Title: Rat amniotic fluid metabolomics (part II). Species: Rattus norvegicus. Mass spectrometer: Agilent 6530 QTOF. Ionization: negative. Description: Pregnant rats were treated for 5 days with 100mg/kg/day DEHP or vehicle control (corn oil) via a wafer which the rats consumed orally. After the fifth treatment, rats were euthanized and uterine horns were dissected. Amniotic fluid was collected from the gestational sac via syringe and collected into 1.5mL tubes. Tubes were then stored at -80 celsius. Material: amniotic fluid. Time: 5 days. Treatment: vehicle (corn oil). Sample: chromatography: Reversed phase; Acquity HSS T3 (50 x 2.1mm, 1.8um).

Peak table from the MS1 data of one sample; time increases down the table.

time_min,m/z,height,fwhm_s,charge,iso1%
24.24,947.527,1.9e3,4,1,51
24.24,807.542,1.2e3,5,1,51
24.25,817.569,5.1e3,4,1,44
24.25,381.260,1.2e3,20,-,-
24.25,180.902,9.9e2,10,-,-
24.25,763.518,2.2e3,2,1,36
24.25,148.930,1.9e3,11,-,-
24.25,175.958,1.2e3,24,-,-
24.26,134.887,3.4e3,4,-,-
24.26,980.516,2.6e3,6,1,54
24.26,770.514,1.5e3,5,1,63
24.26,908.519,1.3e3,5,1,57
24.27,194.925,2.0e3,36,-,-
24.27,986.534,1.6e3,5,1,72
24.28,918.548,4.3e3,4,1,64
24.28,840.532,3.4e3,4,1,50
24.29,761.582,5.3e3,4,-,-
24.29,149.993,1.2e3,6,-,-
24.30,369.242,1.2e3,11,-,-
24.30,142.928,1.2e3,15,-,-
24.30,278.900,1.1e3,6,-,-
24.30,203.972,2.7e3,35,-,-
24.30,256.236,2.2e3,10,-,-
24.30,136.862,1.3e3,4,-,-
24.31,400.158,1.2e3,13,-,-
24.31,215.869,1.1e3,6,-,-
24.31,215.958,1.1e3,11,-,-
24.32,381.263,1.0e3,5,-,-
24.32,429.192,9.6e2,6,-,-
24.33,738.508,5.7e3,4,1,46
24.33,946.490,1.6e3,5,1,62
24.33,429.188,1.4e3,20,-,-
24.34,962.534,5.0e3,5,1,55
24.34,884.520,3.8e3,5,-,-
24.34,231.931,3.1e3,21,-,-
24.34,391.288,3.0e3,17,1,25
24.34,134.865,2.9e3,9,-,-
24.34,952.505,1.5e3,7,1,63
24.34,187.940,1.1e3,12,-,-
24.35,173.959,5.2e3,35,-,-
24.35,746.514,1.9e3,4,-,-
24.35,913.510,1.2e3,5,1,47
24.35,528.280,1.1e3,15,1,37
24.35,218.954,3.0e3,21,-,-
24.35,886.532,1.9e3,6,1,46
24.37,840.585,1.2e3,9,1,77
24.37,858.539,1.2e3,5,1,82
24.37,832.536,1.0e3,5,1,43
24.37,714.508,1.0e3,6,-,-
24.38,775.597,2.0e3,4,-,-
24.38,671.402,1.8e3,3,-,-
24.38,788.524,1.6e3,5,-,-
24.39,860.523,2.6e3,5,1,52
24.39,456.218,1.7e3,20,-,-
24.39,671.408,1.5e3,4,-,-
24.39,232.922,1.2e3,13,-,-
24.39,321.220,1.1e3,14,-,-
24.40,938.534,3.4e3,6,1,51
24.40,876.575,2.3e3,5,1,58
24.40,850.605,2.3e3,4,-,-
24.40,888.507,1.6e3,5,1,46
24.40,928.505,1.2e3,5,1,45
24.40,136.862,1.2e3,4,-,-
24.40,131.077,1.0e3,2,-,-
24.40,932.517,3.9e3,5,1,55
24.40,849.614,3.8e3,4,-,-
24.40,428.187,3.3e3,20,-,-
24.40,431.194,1.1e3,20,-,-
24.40,922.491,1.1e3,4,1,61
24.41,344.093,1.3e3,19,-,-
24.41,376.927,1.0e3,22,-,-
24.41,789.976,9.8e2,13,-,-
24.42,227.201,3.2e3,31,-,-
24.42,348.952,1.6e3,8,-,-
24.43,138.894,3.5e3,12,-,-
24.43,171.138,2.3e3,46,-,-
24.43,221.902,1.2e3,16,-,-
24.43,393.144,1.0e3,27,-,-
24.44,130.877,1.8e3,10,-,-
24.44,353.342,1.2e3,4,-,-
24.44,215.869,1.2e3,11,-,-
24.45,201.889,3.4e3,11,-,-
24.45,203.885,2.0e3,9,-,-
24.45,348.945,1.7e3,11,-,-
24.45,191.861,1.3e3,9,-,-
24.45,233.859,9.8e2,7,-,-
24.45,368.894,9.7e2,3,-,-
24.45,764.527,5.8e3,4,1,60
24.45,838.596,1.8e3,4,1,64
24.45,440.889,1.4e3,17,-,-
24.45,209.833,1.3e3,10,-,-
24.45,209.921,1.2e3,32,-,-
24.46,197.808,2.0e3,9,-,-
24.46,193.856,1.4e3,7,-,-
24.46,832.513,1.3e3,4,1,53
24.46,381.260,1.2e3,12,-,-
24.46,199.805,1.1e3,9,-,-
24.46,193.941,1.1e3,11,-,-
24.47,920.562,4.8e3,5,1,59
24.47,842.548,3.8e3,5,1,52
24.47,207.836,3.3e3,10,-,-
24.47,138.896,3.0e3,5,-,-
24.47,207.924,2.7e3,32,-,-
24.47,988.550,1.9e3,5,1,57
24.47,848.630,1.4e3,4,-,-
24.47,910.533,1.4e3,6,1,64
24.48,982.532,2.4e3,5,1,55
24.48,284.268,1.5e3,5,-,-
24.49,164.926,3.7e3,33,-,-
24.49,195.812,1.4e3,9,-,-
24.49,140.899,1.0e3,6,-,-
24.50,790.560,2.0e3,7,1,59
24.50,369.239,1.4e3,11,-,-
24.50,600.245,4.7e3,4,1,41
24.50,205.840,3.7e3,10,-,-
24.51,590.220,4.9e3,4,1,36
24.51,788.976,4.6e3,26,-,-
24.51,586.265,4.1e3,4,1,35
24.51,596.294,3.2e3,4,1,41
24.51,545.294,1.8e3,4,1,43
24.51,594.213,1.6e3,4,-,-
24.51,121.905,1.4e3,23,-,-
24.52,944.460,2.2e3,5,1,51
24.52,882.488,2.0e3,5,-,-
24.52,877.480,1.6e3,4,-,-
24.52,950.480,1.1e3,4,1,82
24.53,473.400,5.5e3,3,1,32
24.53,829.580,4.0e3,10,-,-
24.53,519.403,1.9e3,5,1,41
24.53,804.472,1.7e3,3,-,-
24.53,321.221,9.9e2,17,-,-
24.54,519.407,1.7e3,8,1,45
24.54,232.918,1.4e3,12,-,-
24.54,886.543,1.3e3,5,1,43
24.54,964.546,1.0e3,3,-,-
24.55,102.938,3.3e3,5,-,-
24.56,149.919,1.0e3,20,-,-
24.57,905.557,3.3e3,4,-,-
24.57,549.191,2.9e3,6,-,-
24.57,547.197,2.5e3,2,-,-
24.57,911.573,2.1e3,5,1,62
24.58,598.497,5.2e3,5,1,38
24.58,559.219,3.1e3,7,-,-
24.58,973.543,2.3e3,4,1,42
24.58,608.525,2.1e3,5,1,57
24.58,833.554,1.8e3,5,1,63
24.58,789.578,1.1e3,3,-,-
24.59,562.295,2.4e3,4,1,37
24.59,180.899,1.8e3,7,-,-
24.59,892.620,1.5e3,3,1,49
24.59,798.608,1.4e3,4,-,-
24.59,788.575,1.3e3,6,-,-
24.59,740.521,1.1e3,3,1,35
24.59,533.269,1.0e3,5,-,-
24.60,566.248,5.6e3,5,1,33
24.60,555.272,4.9e3,4,-,-
24.60,170.871,4.7e3,5,-,-
24.60,528.273,4.3e3,4,1,55
24.60,172.868,3.6e3,5,-,-
24.60,311.168,3.2e3,4,1,22
24.60,838.596,3.2e3,3,1,53
24.60,142.929,2.5e3,8,-,-
24.60,483.279,2.5e3,3,-,-
24.60,410.236,2.4e3,4,-,-
24.60,128.879,2.3e3,6,-,-
24.60,164.922,1.9e3,4,-,-
24.60,126.881,1.8e3,6,-,-
24.60,386.236,1.8e3,4,1,30
24.60,512.281,1.8e3,5,-,-
24.60,378.919,1.7e3,16,-,-
24.60,393.170,1.6e3,4,-,-
24.60,221.946,1.6e3,5,-,-
24.60,830.578,1.5e3,9,-,-
24.60,179.901,1.4e3,3,-,-
24.60,323.214,1.3e3,3,-,-
24.60,513.282,1.2e3,5,-,-
24.60,411.242,1.2e3,4,-,-
24.60,545.239,1.2e3,4,-,-
24.60,578.288,1.2e3,4,1,46
24.60,367.227,1.1e3,4,-,-
24.60,293.178,3.7e3,4,-,-
24.60,885.551,3.5e3,5,1,63
24.60,500.296,3.3e3,4,-,-
24.60,810.568,2.6e3,4,1,62
24.60,215.032,2.5e3,6,-,-
24.60,507.256,2.3e3,4,-,-
24.60,501.294,2.2e3,4,-,-
24.60,848.621,2.2e3,3,1,61
24.60,854.610,2.1e3,3,1,60
24.60,698.512,2.1e3,4,1,46
24.60,842.561,2.0e3,5,-,-
24.60,818.550,2.0e3,8,1,66
24.60,861.545,1.7e3,5,-,-
24.60,762.559,1.6e3,5,-,-
24.60,169.834,1.5e3,5,-,-
24.60,169.870,1.5e3,4,-,-
24.60,484.280,1.5e3,4,-,-
24.60,145.031,1.4e3,9,-,-
24.60,860.416,1.3e3,3,1,58
24.60,179.056,1.3e3,7,-,-
24.60,858.492,1.1e3,4,-,-
24.60,137.896,1.0e3,7,-,-
24.60,339.199,9.9e2,5,-,-
24.60,800.540,9.8e2,4,1,49
24.61,162.839,5.3e3,7,-,-
24.61,531.273,4.4e3,6,1,49
24.61,547.203,2.6e3,2,-,-
24.61,165.895,2.1e3,15,-,-
24.61,164.836,1.7e3,8,-,-
24.61,543.250,1.5e3,5,-,-
24.61,171.868,1.1e3,3,-,-
24.61,167.836,1.1e3,5,-,-
24.61,921.465,1.1e3,3,-,-
24.62,160.842,5.7e3,6,-,-
24.62,670.473,3.9e3,5,1,54
24.62,211.918,3.0e3,9,-,-
24.62,550.187,2.9e3,6,1,33
24.62,520.245,1.6e3,5,-,-
24.62,213.915,9.7e2,10,-,-
24.63,542.240,2.8e3,7,-,-
24.63,544.235,2.1e3,7,-,-
24.63,814.595,2.0e3,4,1,52
24.63,560.217,1.9e3,6,1,40
24.63,878.583,1.3e3,11,1,42
24.63,355.157,1.2e3,6,-,-
24.63,606.202,1.0e3,5,1,47
24.63,808.605,9.7e2,4,-,-
24.64,824.626,1.6e3,3,-,-
24.65,840.531,2.9e3,3,-,-
24.66,851.629,3.2e3,5,-,-
24.66,874.643,1.2e3,5,1,54
24.67,908.519,5.7e3,5,1,51
24.67,864.507,1.6e3,4,1,48
24.67,348.946,1.5e3,6,-,-
24.67,904.524,1.5e3,5,-,-
24.67,966.491,1.3e3,9,1,65
24.68,976.506,4.4e3,6,1,52
24.68,914.535,4.0e3,6,1,60
24.68,836.545,3.3e3,5,-,-
24.68,966.480,1.3e3,5,1,63
24.69,596.526,1.7e3,4,1,38
24.70,586.497,2.5e3,4,1,47
24.70,982.523,1.7e3,8,1,63
24.71,423.224,1.1e3,10,-,-
24.72,184.899,1.5e3,9,-,-
24.72,284.267,1.3e3,27,-,-
24.73,896.564,1.6e3,4,1,49
24.73,174.869,1.1e3,8,-,-
24.74,134.892,4.0e3,9,-,-
24.74,138.896,3.0e3,17,-,-
24.74,203.886,2.2e3,20,-,-
24.74,209.833,1.3e3,7,-,-
24.74,830.576,1.2e3,4,-,-
24.74,193.857,1.1e3,7,-,-
24.74,884.510,1.0e3,5,-,-
24.75,816.523,3.0e3,4,-,-
24.75,130.878,1.4e3,6,-,-
24.75,818.548,1.3e3,5,1,56
24.75,209.921,1.2e3,33,-,-
24.75,946.482,1.1e3,5,1,53
24.75,191.863,1.1e3,7,-,-
24.75,812.582,5.7e3,4,1,47
24.75,194.925,1.8e3,19,-,-
24.75,197.808,1.6e3,6,-,-
24.75,880.573,1.5e3,3,-,-
24.75,403.165,1.5e3,30,-,-
24.75,195.810,1.2e3,7,-,-
24.76,880.567,1.6e3,5,-,-
24.76,698.911,1.4e3,25,-,-
24.76,393.148,1.0e3,4,-,-
24.77,203.972,2.8e3,33,-,-
24.77,801.615,1.9e3,4,-,-
24.77,159.978,1.3e3,4,-,-
24.77,221.902,1.2e3,28,-,-
24.77,788.579,1.0e3,8,1,62
24.79,716.524,2.3e3,5,1,52
24.79,717.524,1.2e3,5,-,-
24.80,391.288,2.5e3,30,-,-
24.80,540.313,1.2e3,5,1,55
24.80,367.358,5.6e3,5,1,30
24.80,940.550,5.4e3,7,1,53
24.80,456.219,1.5e3,29,-,-
24.80,724.528,1.4e3,5,1,50
24.80,992.498,1.2e3,9,-,-
24.80,215.956,1.1e3,3,-,-
24.81,862.540,3.6e3,6,1,58
24.81,134.864,2.8e3,3,-,-
24.81,890.523,2.3e3,6,1,56
24.81,992.491,1.7e3,7,1,59
24.81,930.525,1.7e3,7,1,59
24.81,766.541,1.2e3,5,-,-
24.82,924.511,1.7e3,7,-,-
24.82,171.946,9.9e2,9,-,-
24.83,146.924,4.7e3,75,-,-
24.84,215.957,1.0e3,32,-,-
24.85,148.930,1.9e3,14,-,-
24.85,134.885,3.5e3,5,-,-
24.86,777.613,5.7e3,5,-,-
24.86,674.519,1.2e3,4,-,-
24.86,779.596,1.1e3,2,-,-
24.87,767.579,1.4e3,4,-,-
24.87,348.944,1.4e3,6,-,-
24.87,845.592,1.2e3,7,-,-
24.87,344.093,9.9e2,18,-,-
24.88,790.541,4.4e3,4,1,49
24.88,256.236,1.9e3,48,-,-
24.88,827.628,1.9e3,4,-,-
24.88,906.583,1.7e3,5,1,78
24.88,828.592,1.4e3,7,-,-
24.89,227.201,3.0e3,17,-,-
24.89,877.645,2.4e3,5,-,-
24.90,946.582,3.6e3,5,1,62
24.90,362.945,2.9e3,34,-,-
24.90,868.566,2.1e3,5,1,58
24.90,381.260,1.5e3,19,-,-
24.90,748.529,4.0e3,5,1,53
24.90,192.928,3.6e3,48,-,-
24.90,936.554,1.3e3,6,1,59
24.91,195.811,1.3e3,4,-,-
24.91,193.857,1.2e3,9,-,-
24.92,101.024,2.2e3,28,-,-
24.92,197.808,1.4e3,8,-,-
24.92,130.877,1.2e3,8,-,-
24.92,179.841,9.7e2,7,-,-
24.93,205.840,3.6e3,18,-,-
24.93,207.836,3.1e3,9,-,-
24.93,207.924,2.9e3,19,-,-
24.93,148.935,1.5e3,10,-,-
24.93,209.833,1.2e3,9,-,-
24.95,964.487,1.3e3,5,-,-
24.95,570.233,1.0e3,4,-,-
24.96,902.516,1.3e3,7,1,61
24.96,896.506,1.2e3,5,1,57
24.97,834.528,4.1e3,5,1,53
24.97,896.497,1.4e3,5,1,50
24.98,85.947,1.4e3,6,-,-
24.99,218.954,3.2e3,30,-,-
24.99,940.536,2.7e3,6,1,64
24.99,980.536,1.4e3,7,-,-
24.99,348.950,1.3e3,5,-,-
25.00,173.958,5.6e3,30,-,-
25.00,990.566,4.4e3,7,1,57
25.00,231.931,3.1e3,30,-,-
25.00,974.522,1.3e3,5,1,66
25.00,219.955,1.1e3,28,-,-
25.00,912.548,3.3e3,7,1,56
25.00,379.268,2.7e3,32,-,-
25.00,885.551,1.5e3,78,-,-
25.00,171.944,1.3e3,6,-,-
25.00,762.560,1.2e3,6,1,51
25.00,187.939,1.0e3,14,-,-
25.00,147.928,1.0e3,11,-,-
25.01,159.947,3.7e3,27,-,-
25.01,581.525,1.1e3,3,-,-
25.02,115.956,2.5e3,39,-,-
25.03,790.597,5.2e3,4,1,48
25.03,742.539,2.9e3,10,1,48
25.03,571.496,1.1e3,5,1,55
25.04,886.567,1.9e3,4,1,42
25.05,400.158,1.3e3,28,-,-
25.05,723.478,1.2e3,5,-,-
25.05,429.189,1.2e3,32,-,-
25.05,134.887,3.4e3,3,-,-
25.06,960.549,3.6e3,6,1,59
25.06,696.488,3.6e3,5,1,61
25.06,966.564,3.2e3,6,1,55
25.06,888.553,2.6e3,6,1,48
25.06,774.544,2.1e3,6,1,58
25.06,148.932,1.6e3,9,-,-
25.06,916.538,1.5e3,7,1,67
25.06,232.923,1.2e3,9,-,-
25.07,428.187,3.4e3,29,-,-
25.08,853.643,2.4e3,8,-,-
25.08,171.139,2.2e3,17,-,-
25.09,193.943,1.4e3,13,-,-
25.09,956.540,1.3e3,6,1,58
25.10,283.264,5.8e3,50,-,-
25.10,381.373,1.3e3,4,1,32
25.10,162.839,3.3e3,20,-,-
25.10,140.897,9.8e2,8,-,-
25.11,160.842,3.0e3,21,-,-
25.11,203.886,2.1e3,22,-,-
25.11,352.918,1.7e3,47,-,-
25.12,348.946,1.3e3,5,-,-
25.12,369.238,1.2e3,15,-,-
25.12,232.920,1.2e3,34,-,-
25.12,149.921,1.0e3,6,-,-
25.13,130.878,1.8e3,48,-,-
25.14,880.604,2.4e3,7,1,57
25.15,699.476,3.7e3,5,-,-
25.15,138.895,2.8e3,45,-,-
25.15,768.522,1.8e3,4,1,35
25.15,709.504,1.3e3,5,-,-
25.15,414.889,1.2e3,11,-,-
25.15,702.510,9.8e2,5,-,-
25.15,195.812,1.7e3,13,-,-
25.15,184.901,1.6e3,6,-,-
25.15,816.614,1.3e3,6,1,54
25.15,284.269,1.3e3,15,-,-
25.15,754.553,1.1e3,6,1,56
